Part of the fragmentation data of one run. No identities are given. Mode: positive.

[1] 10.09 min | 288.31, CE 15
288.31, 10000; 270.30, 1710;
133.06, 836; 106.09, 754;
244.28, 698; 88.08, 586;
255.50, 547; 113.40, 517;
149.06, 483; 121.11, 397;
93.55, 392; 59.04, 383;
246.12, 379; 209.31, 375;
114.96, 353; 164.12, 349;
251.04, 345; 99.13, 315;
271.30, 310; 256.93, 306;
193.06, 302; 121.53, 297;
70.07, 289; 151.07, 280;
239.11, 267; 221.16, 259;
197.04, 254; 245.29, 237;
247.19, 237; 205.08, 224;
202.17, 216; 62.90, 211;
134.08, 207; 238.38, 207;
165.08, 198; 117.22, 190

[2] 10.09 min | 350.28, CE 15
115.10, 10000; 87.07, 8521;
115.07, 5654; 171.13, 5396;
143.10, 2487; 350.28, 2412;
116.10, 1888; 59.04, 1654;
88.07, 1490; 87.03, 1348;
117.08, 1234; 172.14, 733;
218.17, 701; 91.03, 668;
105.08, 578; 89.05, 545;
144.13, 525; 116.10, 451;
144.10, 447; 169.12, 422;
87.20, 385; 263.15, 377;
133.11, 369; 333.32, 365;
93.02, 361; 107.06, 349;
179.11, 349; 332.31, 337;
174.97, 328; 195.01, 324;
209.08, 312; 177.48, 308

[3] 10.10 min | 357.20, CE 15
179.05, 10000; 357.31, 3674;
195.05, 3005; 137.02, 2515;
121.03, 2373; 197.05, 2373;
114.09, 2322; 195.04, 2144;
117.36, 2067; 163.12, 2041;
308.28, 2015; 151.07, 1938;
256.09, 1938; 123.02, 1887;
170.13, 1837; 169.07, 1812;
204.15, 1735; 153.01, 1709;
179.98, 1683; 276.59, 1683;
195.98, 1658; 245.13, 1658;
251.11, 1632; 97.05, 1608;
312.05, 1505; 193.04, 1479;
166.43, 1403; 180.05, 1403;
285.31, 1377; 340.32, 1353;
196.18, 1301; 123.11, 1196;
145.11, 1174; 70.96, 1148;
127.03, 1148; 135.99, 1148

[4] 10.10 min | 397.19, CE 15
195.04, 10000; 381.33, 7568;
397.19, 7065; 179.05, 6929;
397.20, 6484; 119.01, 4399;
219.08, 3315; 378.32, 2661;
381.32, 2590; 237.09, 2386;
237.10, 2227; 241.09, 2159;
221.10, 2125; 397.30, 2104;
119.09, 2021; 235.08, 1797;
156.99, 1780; 137.02, 1738;
397.33, 1650; 169.05, 1639;
397.32, 1564; 255.08, 1537;
213.06, 1503; 382.33, 1433;
160.13, 1416; 157.08, 1295;
379.22, 1278; 383.32, 1244;
197.06, 1235; 137.05, 1226;
357.26, 1226; 143.07, 1209;
397.31, 1169; 212.13, 1140;
121.07, 1105; 156.05, 1093

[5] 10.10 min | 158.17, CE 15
158.11, 10000; 143.09, 6406;
128.07, 5098; 158.17, 4968;
158.16, 3792; 143.20, 3203;
115.06, 2876; 102.10, 2222;
143.08, 1830; 153.72, 1699;
97.98, 1569; 129.53, 980;
77.04, 915

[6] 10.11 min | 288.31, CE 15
288.31, 10000; 270.30, 1416;
133.06, 1093; 88.08, 511;
253.11, 402; 270.30, 372;
133.07, 351; 257.23, 332;
200.17, 301; 202.64, 297;
239.10, 269; 169.12, 265;
206.94, 265; 271.43, 258;
146.11, 254; 153.03, 254;
272.96, 240; 209.07, 238;
121.02, 234; 288.22, 234;
130.94, 222; 107.08, 215;
151.04, 211; 173.10, 211;
270.18, 207; 172.87, 195;
205.14, 191; 193.07, 187;
161.15, 183; 199.16, 183;
180.05, 180; 253.97, 176;
288.25, 172; 182.94, 168;
119.03, 164; 235.18, 164

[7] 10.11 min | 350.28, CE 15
115.10, 10000; 87.07, 7944;
171.13, 4851; 115.07, 2856;
143.10, 2668; 89.05, 2238;
350.28, 2212; 59.04, 1456;
116.10, 1173; 117.08, 1152;
57.13, 701; 313.11, 660;
350.29, 652; 116.07, 608;
91.03, 597; 268.83, 574;
75.03, 563; 218.18, 560;
87.03, 558; 163.09, 493;
183.26, 489; 101.17, 471;
125.37, 467; 173.13, 457;
100.31, 456; 88.07, 425;
106.08, 411; 117.06, 411;
93.58, 404; 239.97, 397;
78.17, 382; 117.10, 374;
121.01, 371; 172.14, 371;
183.03, 359; 310.47, 359

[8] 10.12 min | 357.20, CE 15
179.05, 10000; 195.05, 4714;
181.08, 4604; 180.05, 3870;
255.08, 3015; 184.10, 2445;
105.08, 2422; 119.01, 2350;
307.33, 2136; 98.98, 2041;
195.13, 2041; 275.10, 1937;
130.27, 1899; 153.08, 1686;
197.06, 1661; 216.83, 1543;
297.10, 1472; 119.10, 1400;
199.06, 1400; 237.10, 1353;
203.76, 1306; 120.01, 1281;
330.06, 1259; 181.11, 1211;
302.19, 1211; 114.98, 1187;
178.98, 1187; 255.11, 1187;
136.63, 1163; 257.07, 1163;
297.28, 1163; 122.07, 1068;
256.09, 1068; 347.64, 1044;
253.64, 1021; 119.83, 997

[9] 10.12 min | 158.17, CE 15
158.11, 10000; 158.17, 4119;
120.99, 1824; 117.08, 1177;
117.83, 1157; 133.11, 1098;
121.20, 1039; 131.09, 980;
102.10, 961; 143.06, 843;
77.04, 823; 105.08, 726;
115.06, 647; 133.08, 608;
145.07, 549; 74.61, 451;
142.09, 451; 119.04, 432;
117.07, 412; 142.08, 314

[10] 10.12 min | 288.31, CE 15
288.31, 10000; 270.30, 584;
151.97, 306; 209.10, 306;
102.10, 293; 249.07, 283;
70.07, 278; 253.22, 257;
199.20, 255; 191.91, 239;
288.28, 224; 122.03, 214;
226.27, 208; 217.34, 203;
180.98, 196; 133.06, 178;
272.95, 178; 126.96, 170;
121.06, 162; 77.09, 160;
211.01, 157; 93.04, 154;
288.17, 147; 247.20, 144;
162.10, 139; 286.03, 139;
253.06, 134; 54.57, 131;
191.15, 129; 221.03, 129;
131.08, 121; 81.55, 116;
195.05, 112; 273.19, 111;
250.98, 108; 149.05, 106

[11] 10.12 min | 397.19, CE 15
397.20, 10000; 179.05, 3943;
237.09, 2104; 381.32, 1788;
179.05, 1682; 195.05, 1682;
219.08, 1556; 245.19, 1265;
378.31, 1215; 397.33, 1091;
121.02, 1091; 119.01, 1062;
197.06, 1060; 139.12, 946;
312.96, 889; 237.27, 869;
137.02, 801; 382.32, 801;
196.05, 734; 248.13, 734;
325.10, 734; 195.08, 715;
169.05, 608; 239.12, 589;
219.09, 587; 378.32, 581;
179.45, 580; 85.11, 570;
137.05, 570; 383.31, 570;
397.37, 570; 133.99, 560;
119.82, 522; 250.04, 522;
122.07, 502; 339.20, 483

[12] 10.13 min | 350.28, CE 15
115.10, 10000; 87.07, 8428;
171.13, 5405; 143.10, 3308;
59.04, 2520; 115.07, 1899;
350.28, 1781; 117.08, 1426;
172.13, 1320; 218.18, 967;
89.05, 917; 133.11, 749;
115.03, 688; 90.05, 661;
87.04, 626; 350.28, 623;
91.03, 543; 106.08, 482;
88.07, 465; 116.11, 456;
105.08, 451; 61.01, 421;
87.03, 391; 116.07, 356;
89.07, 340; 261.14, 336;
172.24, 325; 143.07, 321;
165.04, 310; 311.16, 310;
157.65, 302

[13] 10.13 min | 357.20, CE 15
179.05, 10000; 195.04, 6875;
173.11, 2285; 217.86, 2163;
119.01, 2017; 128.07, 1877;
120.01, 1775; 197.06, 1613;
312.59, 1550; 139.02, 1531;
170.11, 1531; 121.98, 1489;
147.07, 1489; 193.07, 1428;
196.05, 1428; 168.04, 1407;
281.13, 1285; 274.82, 1265;
325.16, 1265; 357.29, 1183;
107.10, 1163; 333.97, 1163;
297.14, 1143; 275.02, 1061;
194.97, 1000; 181.05, 953;
320.06, 939; 251.00, 918;
176.95, 898; 121.02, 878;
221.10, 857; 327.00, 837;
213.06, 816; 269.13, 816;
311.15, 796; 356.85, 796

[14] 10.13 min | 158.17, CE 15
158.11, 10000; 143.08, 3896;
136.15, 1854; 142.09, 1716;
143.09, 1658; 99.03, 1578;
128.07, 1006; 130.08, 789;
133.07, 750; 102.10, 710;
158.17, 592; 137.02, 454;
117.08, 395; 137.89, 375;
146.09, 296

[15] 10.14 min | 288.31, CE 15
288.31, 10000; 270.30, 1138;
251.04, 826; 127.08, 811;
256.93, 695; 82.54, 674;
288.29, 662; 146.11, 599;
252.11, 513; 218.89, 503;
115.06, 500; 201.06, 473;
151.03, 443; 188.13, 428;
131.04, 408; 179.04, 398;
269.18, 388; 131.09, 373;
249.50, 347; 194.06, 312;
195.04, 302; 178.17, 277;
251.58, 277; 119.03, 267;
162.08, 267; 181.04, 252;
244.28, 252; 142.09, 251;
116.07, 237; 213.75, 237;
288.15, 237; 132.09, 231;
152.07, 226; 173.15, 226;
104.07, 222; 135.09, 217

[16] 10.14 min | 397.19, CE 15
397.20, 10000; 179.05, 3914;
195.05, 3276; 382.33, 2559;
121.02, 2465; 381.33, 2236;
137.02, 1947; 180.05, 1593;
119.01, 1576; 213.06, 1467;
193.07, 1429; 180.05, 1301;
238.10, 1237; 255.08, 1221;
197.05, 1191; 197.06, 1173;
294.21, 1035; 237.10, 944;
147.94, 925; 293.21, 889;
104.99, 834; 109.99, 687;
121.01, 660; 137.00, 641;
209.10, 632; 177.00, 614;
255.47, 596; 196.10, 541;
397.32, 495; 383.35, 459;
177.98, 421; 294.88, 421;
219.08, 418; 189.00, 403;
75.03, 394; 356.32, 394

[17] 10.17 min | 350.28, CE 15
115.10, 10000; 87.07, 6475;
171.13, 4011; 143.10, 2942;
115.07, 2471; 59.04, 2097;
350.28, 1455; 91.03, 989;
87.03, 837; 89.05, 815;
218.18, 720; 117.08, 634;
350.29, 469; 117.06, 456;
144.10, 456; 116.11, 425;
309.56, 424; 116.10, 407;
107.06, 404; 133.11, 367;
88.07, 361; 172.14, 361;
316.31, 336; 63.00, 312

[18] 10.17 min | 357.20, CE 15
179.05, 10000; 195.05, 9502;
119.01, 8291; 341.21, 4509;
171.13, 4170; 280.29, 4023;
300.26, 3928; 99.10, 3394;
180.05, 3296; 329.29, 3250;
157.89, 3152; 166.00, 2957;
215.16, 2957; 283.32, 2957;
135.07, 2910; 147.07, 2910;
295.20, 2910; 93.08, 2861;
238.10, 2764; 197.07, 2715;
204.92, 2715; 180.06, 2666;
229.07, 2666; 238.71, 2571;
357.21, 2571; 179.05, 2566;
129.08, 2522; 153.01, 2522;
299.07, 2424; 184.98, 2375;
315.04, 2375; 169.19, 2328;
191.01, 2279; 191.05, 2279;
213.06, 2230; 172.88, 2134

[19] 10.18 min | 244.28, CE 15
244.28, 10000; 178.98, 3123;
208.99, 1664; 194.97, 1616;
91.06, 1450; 212.99, 1372;
194.98, 1351; 132.09, 978;
114.96, 927; 120.98, 909;
135.99, 909; 118.08, 875;
202.06, 806; 205.11, 789;
187.13, 755; 180.75, 720;
215.13, 686; 91.06, 676;
207.02, 669; 143.69, 635;
120.09, 566; 209.99, 566;
129.08, 549; 173.15, 532;
121.11, 479; 139.05, 446;
157.08, 446; 170.20, 446;
167.08, 429; 244.12, 429;
135.07, 412; 203.10, 412;
105.08, 395; 168.10, 395;
197.00, 395; 147.09, 378

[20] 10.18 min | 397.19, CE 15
397.19, 10000; 179.05, 9004;
381.32, 5190; 397.20, 4434;
378.31, 3328; 195.05, 3142;
180.05, 2969; 197.06, 2605;
55.02, 2242; 137.02, 2083;
105.04, 1985; 119.01, 1967;
193.06, 1777; 237.19, 1777;
280.15, 1777; 119.09, 1757;
196.05, 1757; 221.10, 1715;
238.09, 1550; 256.09, 1510;
154.08, 1509; 268.11, 1467;
234.12, 1405; 155.04, 1385;
296.03, 1302; 319.15, 1261;
207.08, 1199; 213.05, 1199;
195.08, 1178; 238.15, 1158;
339.19, 1137; 266.12, 1116;
219.08, 1101; 80.90, 1096;
194.08, 1096; 382.32, 1033

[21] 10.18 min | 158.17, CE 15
158.11, 10000; 118.07, 1658;
143.08, 1606; 154.08, 1454;
121.06, 995; 129.08, 842;
142.07, 842; 115.07, 714;
133.07, 663; 130.07, 561;
116.07, 434; 116.63, 383

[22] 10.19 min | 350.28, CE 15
115.10, 10000; 87.07, 7759;
171.13, 4429; 115.07, 3403;
350.28, 2242; 143.10, 1862;
59.04, 1556; 91.03, 1544;
117.08, 950; 172.14, 908;
87.03, 832; 218.17, 783;
116.10, 775; 88.07, 751;
89.05, 567; 173.13, 542;
117.10, 411; 214.49, 357;
189.51, 349; 133.12, 332;
103.06, 320

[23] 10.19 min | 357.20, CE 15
180.05, 10000; 119.09, 9370;
179.05, 7446; 135.07, 5347;
222.24, 4709; 237.09, 4575;
209.10, 4216; 119.01, 3633;
269.21, 3633; 340.97, 3140;
115.07, 3093; 197.06, 3049;
264.18, 2915; 357.30, 2825;
133.02, 2781; 131.08, 2600;
270.13, 2600; 357.29, 2544;
153.02, 2466; 311.01, 2422;
192.99, 2288; 278.23, 2288;
119.15, 2197; 323.24, 2152;
197.97, 2108; 254.27, 2108;
280.33, 2108; 304.66, 2108;
188.16, 2063; 335.11, 2063;
213.09, 2018; 195.05, 1987;
273.76, 1973; 137.16, 1929;
146.06, 1929; 147.09, 1884

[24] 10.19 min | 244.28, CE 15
244.28, 10000; 194.98, 6260;
156.11, 5107; 208.99, 4343;
227.00, 4055; 196.99, 3479;
196.95, 3367; 178.98, 3140;
67.06, 2932; 228.01, 2761;
194.97, 2676; 106.08, 2345;
200.07, 2118; 206.21, 2047;
149.15, 2042; 115.17, 1929;
211.16, 1929; 145.07, 1815;
135.12, 1777; 163.34, 1777;
161.97, 1626; 97.11, 1588;
135.00, 1588; 195.93, 1550;
117.07, 1438; 198.07, 1362;
195.49, 1324; 125.05, 1248;
171.13, 1248; 225.07, 1248;
145.60, 1210; 109.28, 1135;
144.31, 1021; 242.05, 983;
170.11, 945; 172.10, 908

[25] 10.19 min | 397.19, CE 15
397.19, 10000; 179.05, 8418;
381.32, 5146; 195.04, 3567;
137.02, 1974; 119.01, 1914;
213.07, 1808; 219.08, 1653;
154.09, 1490; 197.06, 1477;
381.33, 1372; 75.03, 1299;
295.07, 1273; 382.32, 1235;
121.02, 1184; 237.10, 1121;
357.18, 1070; 378.32, 1019;
383.34, 993; 148.01, 904;
169.06, 875; 312.31, 840;
328.98, 739; 119.10, 713;
359.20, 688; 397.28, 688;
219.12, 675; 134.11, 649;
238.10, 649; 350.64, 649;
123.99, 624; 193.41, 624;
255.09, 611; 194.95, 598;
225.06, 598; 383.33, 547

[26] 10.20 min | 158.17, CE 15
158.11, 10000; 119.01, 1671;
61.01, 1624; 144.06, 1392;
143.09, 1368; 144.09, 1345;
100.25, 1230; 121.05, 1021;
129.08, 1021; 158.16, 998;
77.94, 882; 102.80, 603;
131.06, 580

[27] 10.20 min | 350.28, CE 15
115.10, 10000; 87.07, 8154;
171.13, 6226; 143.10, 2900;
115.07, 2347; 59.04, 2042;
89.05, 1777; 350.28, 1486;
87.03, 967; 61.01, 956;
116.10, 947; 143.06, 856;
116.07, 590; 218.17, 514;
295.51, 499; 266.16, 466;
90.05, 432; 117.08, 421;
56.12, 411; 144.10, 382;
141.13, 373; 269.10, 370;
145.13, 364; 88.07, 351;
51.35, 345; 72.67, 345;
172.13, 323; 89.04, 322;
119.52, 311; 224.64, 311;
52.29, 301; 133.11, 301

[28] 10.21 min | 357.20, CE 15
179.05, 10000; 255.09, 7583;
180.05, 4099; 262.20, 4028;
193.07, 3665; 140.64, 3555;
236.87, 3301; 163.16, 3267;
101.05, 3083; 137.02, 3013;
342.35, 2830; 256.14, 2686;
126.99, 2649; 318.16, 2576;
213.10, 2430; 357.26, 2395;
181.05, 2388; 131.04, 2358;
117.01, 2286; 209.14, 2286;
236.69, 2286; 172.87, 2213;
236.01, 2177; 267.15, 2141;
119.01, 2104; 163.07, 2104;
196.04, 2068; 219.08, 1996;
296.29, 1996; 300.19, 1887;
357.24, 1887; 259.99, 1814;
285.20, 1814; 73.05, 1777;
121.89, 1777; 159.08, 1777

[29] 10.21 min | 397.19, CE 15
397.19, 10000; 381.32, 5317;
179.05, 3560; 195.05, 2844;
179.05, 2573; 195.04, 1438;
197.06, 1384; 199.54, 1329;
339.19, 1293; 119.01, 1226;
237.09, 1028; 241.45, 1021;
255.05, 995; 75.03, 934;
315.99, 866; 255.09, 851;
156.66, 780; 182.03, 780;
397.33, 760; 134.91, 746;
137.02, 735; 121.01, 660;
381.60, 626; 359.77, 600;
383.34, 600; 378.32, 575;
267.06, 540; 273.08, 540;
163.12, 515; 397.27, 515;
380.30, 489; 199.06, 483;
397.39, 471; 216.93, 463;
275.03, 463; 382.33, 457

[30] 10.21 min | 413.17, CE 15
160.20, 10000; 174.97, 4568;
195.04, 4568; 198.06, 3909;
111.02, 3662; 413.28, 3499;
123.02, 3169; 318.79, 3003;
395.30, 2922; 403.90, 2839;
132.98, 2837; 356.19, 2715;
55.92, 2676; 381.31, 2634;
116.92, 2428; 413.21, 2428;
239.96, 2305; 317.22, 2263;
179.05, 2181; 227.20, 2181;
293.05, 2181; 375.25, 2181;
317.32, 2140; 366.49, 2058;
403.69, 2058; 230.18, 2017;
171.12, 1975; 307.14, 1975;
398.13, 1934; 329.21, 1810;
61.85, 1770; 378.21, 1770;
379.30, 1729; 413.36, 1729;
253.01, 1687; 180.82, 1646

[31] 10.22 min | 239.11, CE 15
195.05, 10000; 167.10, 4402;
139.07, 4211; 135.00, 4163;
198.04, 3989; 129.07, 3923;
197.04, 3875; 180.98, 3540;
198.05, 3237; 108.09, 3206;
154.09, 2871; 133.11, 2727;
82.89, 2583; 184.13, 2583;
213.05, 2488; 119.84, 2345;
153.01, 2296; 173.15, 2296;
208.99, 2153; 137.50, 2152;
168.10, 2106; 181.15, 2009;
213.99, 1962; 196.99, 1914;
164.96, 1722; 178.57, 1722;
192.95, 1722; 109.98, 1675;
142.95, 1675; 138.31, 1627;
179.95, 1627; 211.01, 1625;
216.33, 1483; 154.08, 1443;
129.91, 1434; 125.02, 1339

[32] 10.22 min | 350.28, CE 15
87.07, 10000; 115.10, 9204;
171.13, 5146; 115.07, 3745;
143.10, 3013; 350.28, 2362;
59.04, 1416; 116.11, 1322;
89.05, 1173; 172.14, 1154;
116.10, 1147; 87.03, 660;
91.03, 641; 113.05, 586;
145.10, 564; 311.13, 551;
88.07, 501; 123.06, 479;
117.10, 421; 133.12, 405;
105.08, 356; 114.84, 340;
144.10, 331; 116.11, 325

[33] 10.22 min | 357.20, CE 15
179.05, 10000; 321.60, 4050;
115.07, 3289; 195.05, 3159;
267.23, 2206; 341.25, 2031;
119.09, 2015; 221.10, 1930;
198.04, 1846; 81.07, 1760;
228.07, 1718; 340.24, 1613;
142.11, 1570; 151.03, 1570;
164.02, 1570; 99.03, 1506;
119.01, 1506; 274.90, 1400;
284.23, 1378; 203.01, 1294;
219.08, 1273; 189.08, 1251;
180.05, 1217; 340.25, 1166;
184.00, 1146; 165.57, 1124;
341.30, 1124; 357.40, 1124;
255.08, 1103; 298.19, 1061;
315.93, 1061; 231.05, 1039;
271.27, 1018; 181.05, 997;
297.12, 997; 134.04, 976

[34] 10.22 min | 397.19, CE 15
397.19, 10000; 381.32, 3979;
179.05, 3633; 137.02, 2808;
197.06, 2646; 75.03, 2329;
119.01, 2198; 179.05, 1884;
155.04, 1401; 195.04, 1381;
382.34, 1074; 255.09, 1072;
238.09, 1066; 378.31, 918;
121.02, 902; 93.08, 817;
222.11, 756; 195.08, 702;
220.08, 656; 133.06, 648;
150.14, 648; 180.05, 640;
382.33, 637; 238.92, 609;
194.83, 594; 339.19, 594;
327.23, 586; 237.95, 555;
379.30, 555; 380.31, 524;
212.08, 517; 297.12, 501;
223.05, 486; 303.25, 486;
169.05, 470; 284.13, 470

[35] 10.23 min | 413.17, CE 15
237.09, 10000; 413.16, 6948;
371.17, 6597; 317.28, 6113;
113.05, 5903; 269.16, 5068;
236.97, 4792; 356.19, 4792;
149.12, 4722; 287.02, 4722;
342.18, 4236; 398.32, 4236;
229.10, 4097; 252.98, 4028;
282.04, 4028; 274.15, 3958;
283.19, 3958; 109.11, 3818;
293.06, 3611; 219.09, 3542;
271.35, 3542; 326.68, 3472;
366.18, 3403; 147.20, 3333;
157.07, 3333; 297.26, 3193;
372.27, 3057; 91.06, 2986;
123.02, 2917; 286.20, 2917;
326.34, 2917; 235.10, 2847;
156.01, 2778; 371.84, 2708;
373.19, 2708; 379.40, 2708

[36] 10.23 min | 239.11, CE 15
239.13, 10000; 72.15, 9009;
168.07, 8198; 239.10, 7656;
105.08, 6846; 119.10, 6758;
69.08, 6665; 136.28, 6665;
202.08, 6665; 178.97, 6309;
173.11, 5854; 197.05, 5317;
196.97, 5049; 192.99, 4685;
112.96, 4414; 197.04, 4414;
213.09, 4324; 91.01, 4233;
174.15, 4233; 188.48, 4050;
179.10, 3965; 224.14, 3965;
83.09, 3875; 156.90, 3513;
222.09, 3513; 196.97, 3479;
81.07, 3333; 135.00, 3064;
154.09, 2974; 185.14, 2974;
79.06, 2793; 125.51, 2793;
197.17, 2788; 178.04, 2703;
213.99, 2703; 155.00, 2612

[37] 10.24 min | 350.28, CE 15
115.10, 10000; 87.07, 9077;
171.13, 3643; 143.10, 3584;
115.07, 2339; 350.28, 2036;
59.04, 1671; 116.10, 1108;
89.05, 999; 61.01, 834;
172.14, 643; 143.07, 605;
172.13, 510; 66.00, 440;
218.18, 421; 105.08, 420;
87.03, 416; 154.93, 410;
144.10, 396; 117.08, 393;
88.07, 359; 117.10, 337;
101.07, 327; 271.10, 316;
120.84, 311

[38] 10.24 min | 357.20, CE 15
179.05, 10000; 119.01, 2368;
195.05, 2192; 150.16, 2003;
254.42, 2003; 196.05, 1985;
180.05, 1814; 205.14, 1786;
197.06, 1757; 121.02, 1708;
119.10, 1299; 120.01, 1279;
329.00, 1218; 77.03, 1177;
327.01, 1177; 197.05, 1083;
261.09, 1069; 75.03, 1028;
233.11, 1002; 273.10, 988;
222.15, 974; 230.48, 961;
117.01, 947; 80.55, 934;
239.09, 920; 219.08, 880;
316.30, 853; 138.17, 839;
157.67, 812; 283.66, 812;
326.99, 798; 75.59, 785;
299.31, 771; 182.04, 734;
227.81, 731; 315.80, 731

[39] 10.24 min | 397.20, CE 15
397.20, 10000; 179.05, 7017;
381.33, 3162; 197.06, 2104;
382.33, 1752; 397.22, 1436;
315.15, 1357; 257.19, 1316;
91.06, 995; 195.09, 936;
312.86, 933; 381.35, 933;
119.01, 870; 137.02, 860;
397.33, 840; 148.13, 819;
242.03, 798; 273.10, 767;
237.45, 726; 222.10, 705;
314.13, 705; 121.02, 695;
143.09, 695; 349.08, 695;
183.03, 684; 270.98, 674;
82.36, 663; 300.99, 632;
303.51, 632; 205.70, 622;
339.19, 591; 253.13, 580;
219.08, 560; 340.19, 553;
195.04, 549; 359.19, 539

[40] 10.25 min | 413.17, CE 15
119.10, 10000; 357.06, 9932;
190.96, 7622; 263.37, 6924;
382.00, 6714; 125.11, 6646;
322.25, 6572; 186.20, 6294;
339.18, 6294; 379.30, 5176;
174.97, 4756; 238.08, 4336;
195.04, 4055; 125.73, 3845;
233.99, 3845; 289.04, 3777;
99.84, 3567; 179.05, 3499;
200.06, 3496; 147.12, 3428;
284.12, 3428; 383.13, 3428;
272.83, 3357; 315.16, 3357;
354.70, 3357; 251.12, 3218;
185.15, 3147; 197.06, 3147;
293.06, 3147; 378.28, 3076;
251.11, 3008; 259.13, 2866;
281.64, 2866; 173.01, 2798;
276.94, 2727; 121.03, 2656

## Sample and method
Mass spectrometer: Waters SYNAPT G2-S
